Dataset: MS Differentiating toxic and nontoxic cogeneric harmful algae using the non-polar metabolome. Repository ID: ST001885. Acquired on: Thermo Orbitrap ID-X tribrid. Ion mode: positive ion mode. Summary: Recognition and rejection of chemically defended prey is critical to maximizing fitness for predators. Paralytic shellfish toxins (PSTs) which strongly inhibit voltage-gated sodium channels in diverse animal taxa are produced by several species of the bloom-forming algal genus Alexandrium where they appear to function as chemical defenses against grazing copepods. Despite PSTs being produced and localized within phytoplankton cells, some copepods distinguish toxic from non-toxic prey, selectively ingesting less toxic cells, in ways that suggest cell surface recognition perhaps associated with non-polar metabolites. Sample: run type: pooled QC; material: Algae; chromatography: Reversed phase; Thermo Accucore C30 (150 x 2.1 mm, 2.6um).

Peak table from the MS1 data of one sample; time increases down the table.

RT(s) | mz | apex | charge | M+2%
491 | 1190.930 | 1.4e6 | - | -
491 | 1132.927 | 1.4e6 | 1 | 39
491 | 849.774 | 1.0e6 | - | -
491 | 924.803 | 7.1e5 | - | -
491 | 1082.911 | 6.4e5 | - | -
491 | 1655.418 | 5.9e5 | 1 | -
491 | 825.694 | 3.9e6 | 1 | 21
491 | 1053.788 | 1.2e6 | 1 | 50
491 | 1052.846 | 7.7e5 | - | -
492 | 1114.901 | 1.4e6 | 1 | 32
492 | 982.822 | 1.3e6 | 1 | 23
492 | 1203.914 | 1.2e6 | 1 | -
492 | 894.812 | 1.0e6 | 1 | -
492 | 1088.885 | 1.4e6 | - | -
492 | 1191.936 | 1.4e6 | - | -
492 | 1214.932 | 1.2e6 | - | -
492 | 901.803 | 8.0e5 | - | -
493 | 958.822 | 1.4e6 | - | -
493 | 1865.564 | 6.1e5 | 1 | -
494 | 877.726 | 3.5e6 | 1 | 17
494 | 1823.496 | 1.1e6 | 1 | 81
494 | 914.818 | 5.8e5 | - | -
494 | 1794.485 | 4.2e6 | 1 | -
494 | 954.791 | 3.0e6 | 1 | -
494 | 972.802 | 2.4e6 | 1 | -
494 | 968.865 | 9.5e5 | - | -
494 | 1858.509 | 6.6e5 | 1 | -
495 | 928.833 | 1.0e6 | 1 | -
495 | 1809.491 | 6.6e5 | - | -
495 | 1833.497 | 2.2e6 | - | -
495 | 976.833 | 1.9e6 | - | -
495 | 1009.890 | 1.9e6 | - | -
495 | 1806.544 | 1.5e6 | - | -
495 | 901.805 | 1.5e6 | 1 | -
495 | 919.843 | 1.1e6 | - | -
495 | 1782.474 | 1.0e6 | 1 | 98
495 | 904.776 | 9.5e5 | 1 | -
495 | 926.854 | 8.5e5 | - | -
495 | 1004.864 | 7.2e5 | - | -
496 | 1701.490 | 4.6e6 | 1 | 62
496 | 978.848 | 2.8e6 | 1 | -
496 | 963.812 | 1.3e6 | - | -
496 | 964.833 | 1.2e6 | - | -
496 | 1879.568 | 1.0e6 | 1 | -
496 | 902.808 | 6.6e5 | - | -
496 | 856.776 | 3.3e6 | 1 | 24
496 | 1675.475 | 2.4e6 | 1 | 90
496 | 173.448 | 2.2e6 | - | -
496 | 1699.475 | 1.6e6 | - | -
496 | 1762.531 | 1.0e6 | - | -
496 | 623.503 | 9.2e5 | - | -
496 | 573.488 | 8.7e5 | - | -
496 | 959.874 | 5.9e5 | - | -
497 | 918.840 | 3.2e6 | - | -
497 | 577.519 | 2.3e6 | 1 | -
497 | 932.855 | 2.1e6 | - | -
497 | 551.503 | 1.8e6 | - | -
497 | 1089.889 | 1.4e6 | - | -
497 | 952.823 | 1.1e6 | - | -
497 | 1850.937 | 7.7e5 | - | -
497 | 903.821 | 7.6e5 | - | -
497 | 808.739 | 1.4e6 | 1 | -
497 | 953.835 | 1.1e6 | - | -
497 | 910.786 | 7.6e5 | - | -
497 | 1749.492 | 6.8e5 | - | -
498 | 951.821 | 3.3e6 | 1 | -
498 | 1832.493 | 1.7e6 | - | -
498 | 852.713 | 1.7e6 | - | -
498 | 1166.932 | 1.5e6 | 1 | -
498 | 1756.462 | 1.3e6 | 1 | 66
498 | 940.833 | 9.8e5 | - | -
498 | 1881.576 | 7.9e5 | - | -
498 | 943.715 | 7.9e5 | - | -
498 | 1730.446 | 7.7e5 | 1 | 81
499 | 1216.948 | 2.0e6 | - | -
499 | 1806.478 | 1.9e6 | 1 | 83
499 | 173.449 | 1.5e6 | - | -
499 | 1834.501 | 1.4e6 | 1 | -
499 | 1780.462 | 9.4e5 | - | -
499 | 964.816 | 8.8e5 | - | -
499 | 936.802 | 7.8e5 | - | -
499 | 782.724 | 7.7e5 | - | -
499 | 878.817 | 7.2e5 | - | -
499 | 950.819 | 2.6e6 | - | -
499 | 1152.895 | 2.3e6 | 1 | -
499 | 1735.519 | 1.1e6 | - | -
499 | 1737.518 | 1.0e6 | 1 | -
499 | 792.781 | 9.1e5 | - | -
499 | 965.836 | 7.6e5 | - | -
499 | 939.820 | 7.2e5 | - | -
499 | 1008.838 | 7.2e5 | 1 | -
499 | 938.817 | 7.0e5 | - | -
500 | 1051.852 | 1.1e6 | - | -
500 | 894.756 | 6.6e5 | - | -
500 | 1868.504 | 2.5e6 | 1 | -
500 | 1217.952 | 2.2e6 | 1 | -
500 | 835.758 | 6.4e5 | - | -
501 | 908.807 | 3.7e6 | 1 | 28
501 | 1044.896 | 2.8e6 | 1 | 37
501 | 492.405 | 2.2e6 | - | -
501 | 1058.911 | 2.2e6 | 1 | 29
501 | 1002.849 | 1.1e6 | 1 | -
501 | 1896.516 | 5.9e5 | - | -
502 | 953.757 | 2.9e6 | 1 | 20
502 | 834.755 | 1.2e6 | - | -
502 | 478.389 | 4.7e6 | 1 | 6
502 | 979.773 | 3.1e6 | 1 | 22
502 | 1192.948 | 1.7e6 | 1 | 41
502 | 1003.772 | 7.4e5 | 1 | -
503 | 1142.932 | 1.1e6 | - | -
503 | 458.420 | 5.7e5 | - | -
503 | 1242.964 | 1.1e6 | 1 | -
503 | 413.266 | 7.6e5 | 1 | -
504 | 929.757 | 3.6e6 | 1 | 25
504 | 1126.880 | 1.1e6 | 1 | -
504 | 953.836 | 9.3e5 | - | -
504 | 1026.848 | 6.9e5 | 1 | -
504 | 1005.788 | 6.2e5 | 1 | -
505 | 994.880 | 3.1e6 | 1 | 25
505 | 1008.895 | 2.3e6 | 1 | 23
505 | 877.726 | 2.1e6 | - | -
505 | 968.864 | 1.5e6 | 1 | 21
505 | 903.741 | 1.4e6 | 1 | 19
505 | 860.770 | 1.4e6 | 1 | 18
505 | 942.849 | 2.3e6 | - | -
505 | 882.791 | 1.5e6 | - | -
505 | 982.880 | 9.3e5 | 1 | 29
506 | 1755.537 | 1.1e6 | 1 | 88
506 | 880.796 | 1.0e6 | 1 | -
506 | 904.833 | 2.7e6 | 1 | -
506 | 1703.507 | 1.6e6 | 1 | -
506 | 1729.522 | 1.1e6 | 1 | 79
506 | 1677.491 | 1.0e6 | 1 | -
507 | 1684.462 | 2.9e6 | 1 | 70
507 | 1810.537 | 7.0e5 | 1 | 100
507 | 875.781 | 4.0e6 | - | -
507 | 889.797 | 9.4e5 | - | -
508 | 1661.456 | 1.6e6 | 1 | -
508 | 578.522 | 1.1e6 | - | -
508 | 890.817 | 1.1e6 | - | -
508 | 603.535 | 8.9e5 | - | -
508 | 854.759 | 2.3e6 | 1 | 27
508 | 173.449 | 1.7e6 | - | -
508 | 864.801 | 1.1e6 | 1 | -
508 | 1213.032 | 8.8e5 | - | -
509 | 523.472 | 3.1e6 | 1 | -
509 | 879.821 | 2.6e6 | - | -
509 | 863.781 | 1.2e6 | 1 | -
509 | 890.800 | 7.6e5 | - | -
510 | 1660.453 | 3.8e6 | - | -
510 | 1942.522 | 3.1e6 | - | -
510 | 878.817 | 2.8e6 | - | -
510 | 577.519 | 2.4e6 | - | -
510 | 1606.415 | 1.6e6 | 1 | 50
510 | 1090.901 | 1.4e6 | 1 | -
510 | 910.786 | 8.8e5 | - | -
510 | 1970.534 | 7.1e5 | 1 | -
510 | 1024.833 | 1.7e6 | 1 | -
510 | 852.793 | 1.4e6 | - | -
510 | 1575.444 | 1.0e6 | 1 | 50
510 | 1280.958 | 7.5e5 | 1 | 91
510 | 1218.963 | 7.3e5 | - | -
510 | 1714.531 | 6.3e5 | - | -
510 | 896.701 | 6.2e5 | - | -
510 | 895.698 | 5.9e5 | - | -
510 | 361.222 | 5.7e5 | - | -
511 | 880.833 | 4.3e6 | 1 | 29
511 | 801.695 | 1.7e6 | 1 | -
511 | 858.791 | 1.4e6 | 1 | -
511 | 1214.035 | 5.7e5 | - | -
511 | 908.807 | 4.0e6 | 1 | 25
511 | 882.791 | 2.9e6 | 1 | 19
511 | 1140.917 | 1.7e6 | 1 | -
511 | 916.797 | 1.2e6 | 1 | -
511 | 1001.836 | 1.2e6 | - | -
511 | 970.880 | 9.7e5 | - | -
511 | 869.827 | 6.5e5 | - | -
511 | 984.896 | 6.1e5 | - | -
511 | 906.791 | 5.6e5 | 1 | -
512 | 1705.522 | 3.9e6 | 1 | 79
512 | 930.849 | 1.1e6 | - | -
512 | 1118.925 | 8.5e5 | - | -
512 | 1973.531 | 7.9e5 | - | -
512 | 1687.472 | 7.9e5 | - | -
512 | 1098.875 | 6.9e5 | - | -
512 | 1731.537 | 1.3e6 | 1 | 109
512 | 1710.478 | 9.8e5 | 1 | 87
512 | 1036.869 | 8.1e5 | 1 | -
512 | 1756.541 | 5.7e5 | - | -
513 | 968.864 | 1.1e6 | 1 | -
513 | 1076.864 | 8.2e5 | 1 | -
513 | 1068.917 | 5.8e5 | - | -
513 | 1143.936 | 3.5e6 | 1 | 16
513 | 982.880 | 7.0e5 | 1 | -
513 | 1219.967 | 6.1e5 | - | -
514 | 1116.917 | 2.5e6 | - | -
514 | 1092.917 | 2.2e6 | 1 | 34
514 | 1268.979 | 5.7e5 | - | -
514 | 1097.872 | 5.7e5 | - | -
515 | 903.741 | 9.0e5 | 1 | -
516 | 1142.932 | 4.1e6 | - | -
516 | 1117.920 | 1.8e6 | - | -
516 | 1147.888 | 1.1e6 | 1 | -
517 | 1159.866 | 3.0e6 | 1 | 32
517 | 1133.851 | 2.0e6 | 1 | 26
517 | 479.392 | 1.7e6 | - | -
517 | 1224.989 | 1.4e6 | 1 | 41
517 | 1239.005 | 1.1e6 | 1 | 44
517 | 1212.989 | 7.3e5 | 1 | 52
517 | 830.760 | 1.7e6 | 1 | 23
517 | 1198.974 | 1.2e6 | 1 | 37
518 | 976.833 | 2.5e6 | 1 | -
518 | 862.786 | 1.8e6 | 1 | 19
518 | 915.778 | 7.0e5 | 1 | -
519 | 970.880 | 8.4e5 | 1 | 31
519 | 889.762 | 7.9e5 | 1 | -
519 | 994.916 | 7.9e5 | 1 | -
519 | 984.896 | 6.0e5 | 1 | -
519 | 1000.833 | 5.9e5 | - | -
519 | 905.757 | 5.8e5 | 1 | 26
519 | 980.901 | 1.2e6 | 1 | 36
519 | 1755.539 | 6.7e5 | 1 | 82
520 | 955.773 | 2.9e6 | 1 | 24
520 | 1034.911 | 2.6e6 | 1 | 33
520 | 1807.569 | 1.1e6 | 1 | 72
520 | 1078.895 | 1.1e6 | 1 | 39
520 | 968.901 | 1.0e6 | 1 | 23
520 | 1731.538 | 9.3e5 | 1 | 58
520 | 1818.593 | 7.5e5 | 1 | -
520 | 173.449 | 6.3e5 | - | -
520 | 945.731 | 5.5e5 | - | -
521 | 1020.896 | 4.4e6 | 1 | 26
521 | 946.871 | 2.4e6 | 1 | -
521 | 1781.554 | 2.2e6 | 1 | 82
521 | 954.885 | 1.7e6 | 1 | 21
521 | 903.821 | 1.3e6 | 1 | -
521 | 1857.585 | 1.1e6 | 1 | 103
521 | 1786.510 | 8.6e5 | 1 | 72
521 | 836.771 | 3.7e6 | 1 | 16
521 | 1836.526 | 6.0e5 | 1 | 90
521 | 1066.901 | 6.0e5 | 1 | -
522 | 974.817 | 4.1e6 | 1 | -
522 | 1831.570 | 1.9e6 | 1 | 103
522 | 953.837 | 1.5e6 | 1 | 9
522 | 980.864 | 7.4e5 | 1 | -
522 | 946.735 | 6.2e5 | 1 | -
522 | 1040.885 | 5.9e5 | 1 | -
522 | 966.849 | 5.9e5 | 1 | -
522 | 898.786 | 4.2e6 | 1 | -
523 | 810.755 | 7.5e5 | 1 | -
523 | 479.392 | 1.6e6 | - | -
523 | 754.729 | 7.5e5 | 1 | 17
524 | 1072.927 | 4.1e6 | 1 | 31
524 | 1086.942 | 3.2e6 | 1 | 36
526 | 981.788 | 2.5e6 | 1 | 24
526 | 856.776 | 2.5e6 | 1 | 25
526 | 1046.911 | 2.4e6 | 1 | 27
526 | 1060.927 | 1.7e6 | 1 | 35
526 | 1118.932 | 2.8e6 | 1 | 27
526 | 1123.888 | 7.6e5 | 1 | -
526 | 1197.982 | 5.7e5 | 1 | -
527 | 1145.951 | 2.0e6 | - | -
527 | 1026.848 | 1.1e6 | 1 | -
527 | 1042.901 | 9.4e5 | 1 | 27
527 | 922.786 | 6.0e5 | 1 | -
527 | 824.770 | 7.4e5 | - | -
527 | 458.420 | 6.7e5 | - | -
528 | 1168.948 | 3.5e6 | 1 | 35
528 | 492.405 | 2.7e6 | 1 | -
528 | 369.352 | 1.8e6 | 1 | -
528 | 1194.964 | 1.6e6 | 1 | -
528 | 413.266 | 1.1e6 | 1 | -
528 | 1416.159 | 9.1e5 | 1 | 60
528 | 719.574 | 8.3e5 | 1 | 14
528 | 1173.903 | 7.1e5 | 1 | 31
528 | 860.807 | 6.4e5 | 1 | 16
528 | 1149.903 | 5.8e5 | 1 | 38
528 | 1144.948 | 2.6e6 | - | -
528 | 1000.833 | 1.8e6 | 1 | -
528 | 392.288 | 1.1e6 | - | -
529 | 952.833 | 1.1e6 | 1 | -
529 | 1578.342 | 5.9e5 | 1 | 67
529 | 926.817 | 4.1e6 | 1 | 21
529 | 907.772 | 1.5e6 | 1 | 18
529 | 1573.387 | 1.0e6 | 1 | 85
529 | 897.731 | 6.3e5 | 1 | -
531 | 986.911 | 1.7e6 | 1 | 24
531 | 1767.543 | 8.1e5 | 1 | -
531 | 930.848 | 7.7e5 | - | -
531 | 949.744 | 7.1e5 | 1 | -
531 | 1740.524 | 3.7e6 | 1 | 74
531 | 1761.584 | 3.5e6 | 1 | 74
531 | 932.864 | 3.3e6 | 1 | -
531 | 972.895 | 3.3e6 | 1 | 23
531 | 603.535 | 1.1e6 | - | -
531 | 929.828 | 8.0e5 | - | -
531 | 1759.569 | 6.5e5 | 1 | -
532 | 908.807 | 1.9e6 | 1 | -
532 | 906.839 | 1.3e6 | 1 | -
532 | 918.849 | 1.2e6 | 1 | -
532 | 917.828 | 1.1e6 | 1 | -
532 | 1241.063 | 9.6e5 | 1 | -
532 | 1692.546 | 6.2e5 | - | -
532 | 1715.544 | 5.9e5 | - | -
532 | 1268.082 | 5.5e5 | - | -
533 | 832.775 | 2.5e6 | 1 | -
533 | 173.448 | 1.4e6 | - | -
533 | 891.813 | 1.1e6 | 1 | -
533 | 930.832 | 7.0e5 | - | -
533 | 1741.560 | 6.9e5 | 1 | -
533 | 890.817 | 5.5e5 | - | -
533 | 905.836 | 4.6e6 | 1 | -
533 | 857.748 | 2.3e6 | - | -
533 | 892.833 | 1.1e6 | 1 | -
533 | 880.825 | 9.0e5 | - | -
533 | 953.872 | 8.0e5 | - | -
534 | 1657.523 | 4.1e6 | 1 | 77
534 | 551.503 | 2.3e6 | 1 | -
534 | 1716.548 | 9.2e5 | 1 | -
534 | 864.802 | 5.6e5 | - | -
534 | 1688.494 | 4.3e6 | 1 | 72
534 | 173.449 | 1.4e6 | - | -
534 | 1718.523 | 7.2e5 | - | -
534 | 952.869 | 6.5e5 | - | -
534 | 361.222 | 5.6e5 | - | -
535 | 923.729 | 7.5e5 | 1 | -
535 | 1770.593 | 6.4e5 | - | -
535 | 894.848 | 4.7e6 | 1 | 18
535 | 908.864 | 2.4e6 | 1 | 26
535 | 1096.948 | 1.1e6 | 1 | -
535 | 962.854 | 1.1e6 | 1 | 38
535 | 1662.479 | 6.5e5 | - | -
535 | 871.716 | 6.0e5 | - | -
536 | 886.822 | 2.9e6 | 1 | 21
536 | 829.726 | 1.6e6 | 1 | -
536 | 1497.355 | 1.1e6 | 1 | 43
536 | 1006.916 | 8.7e5 | 1 | -
536 | 1020.932 | 7.4e5 | - | -
536 | 778.765 | 6.0e5 | 1 | -
536 | 858.751 | 6.0e5 | - | -
537 | 1120.948 | 4.4e6 | 1 | 29
537 | 1026.849 | 1.2e6 | 1 | 31
537 | 664.603 | 8.0e5 | 1 | -
537 | 1311.172 | 7.4e5 | 1 | 50
537 | 1002.849 | 1.7e6 | 1 | 29
537 | 1069.920 | 7.9e5 | - | -
538 | 953.836 | 7.6e5 | 1 | -
538 | 1191.026 | 5.5e5 | 1 | 48
538 | 926.817 | 4.7e6 | 1 | 20
538 | 1125.903 | 1.1e6 | 1 | 39
539 | 978.864 | 1.1e6 | 1 | 34
539 | 1068.917 | 7.9e5 | - | -
539 | 931.773 | 6.2e5 | 1 | -
539 | 1241.042 | 5.6e5 | 1 | -
539 | 1175.919 | 1.5e6 | 1 | 39
540 | 804.781 | 1.4e6 | 1 | 17
540 | 874.859 | 8.6e5 | 1 | 24
540 | 888.874 | 6.4e5 | 1 | 25
542 | 1161.882 | 8.8e5 | 1 | 36
542 | 742.650 | 7.1e5 | 1 | 14
543 | 1151.919 | 8.2e5 | 1 | 29
543 | 884.807 | 6.7e5 | 1 | -
543 | 1148.971 | 7.6e5 | 1 | -
544 | 1146.964 | 2.3e6 | - | -
544 | 1094.932 | 2.3e6 | 1 | -
544 | 1201.935 | 1.0e6 | 1 | -
544 | 1099.888 | 8.2e5 | 1 | -
545 | 983.804 | 2.3e6 | 1 | 24
545 | 1028.864 | 2.3e6 | 1 | 26
545 | 928.833 | 2.1e6 | 1 | 15
545 | 1062.942 | 1.2e6 | 1 | 35
545 | 981.858 | 1.1e6 | 1 | -
545 | 1196.979 | 3.6e6 | 1 | 40
545 | 972.895 | 3.2e6 | 1 | 30
545 | 912.838 | 3.0e6 | 1 | 20
545 | 1048.927 | 1.4e6 | 1 | 26
545 | 864.802 | 1.4e6 | 1 | -
545 | 917.794 | 5.5e5 | 1 | 25
546 | 907.773 | 3.1e6 | 1 | 20
546 | 986.911 | 2.9e6 | 1 | 27
547 | 1022.911 | 4.3e6 | 1 | 27
547 | 1036.927 | 3.5e6 | 1 | 25
547 | 1147.967 | 2.4e6 | - | -
547 | 1098.955 | 6.9e5 | - | -
547 | 1158.958 | 6.7e5 | 1 | 59
547 | 930.849 | 5.6e5 | 1 | -
547 | 1167.026 | 5.5e5 | - | -
548 | 808.776 | 1.8e6 | 1 | 19
548 | 1222.995 | 1.9e6 | 1 | 38
548 | 1071.936 | 8.0e5 | 1 | -
548 | 1044.917 | 5.9e5 | 1 | -
549 | 782.760 | 4.7e6 | 1 | 14
549 | 862.822 | 2.3e6 | 1 | 18
549 | 1172.979 | 2.0e6 | 1 | 25
549 | 787.715 | 1.2e6 | 1 | -
549 | 926.817 | 9.4e5 | 1 | 22
549 | 852.838 | 9.2e5 | 1 | 19
549 | 866.854 | 7.4e5 | 1 | 19
549 | 1096.948 | 2.9e6 | 1 | -
549 | 1030.880 | 1.2e6 | 1 | 26
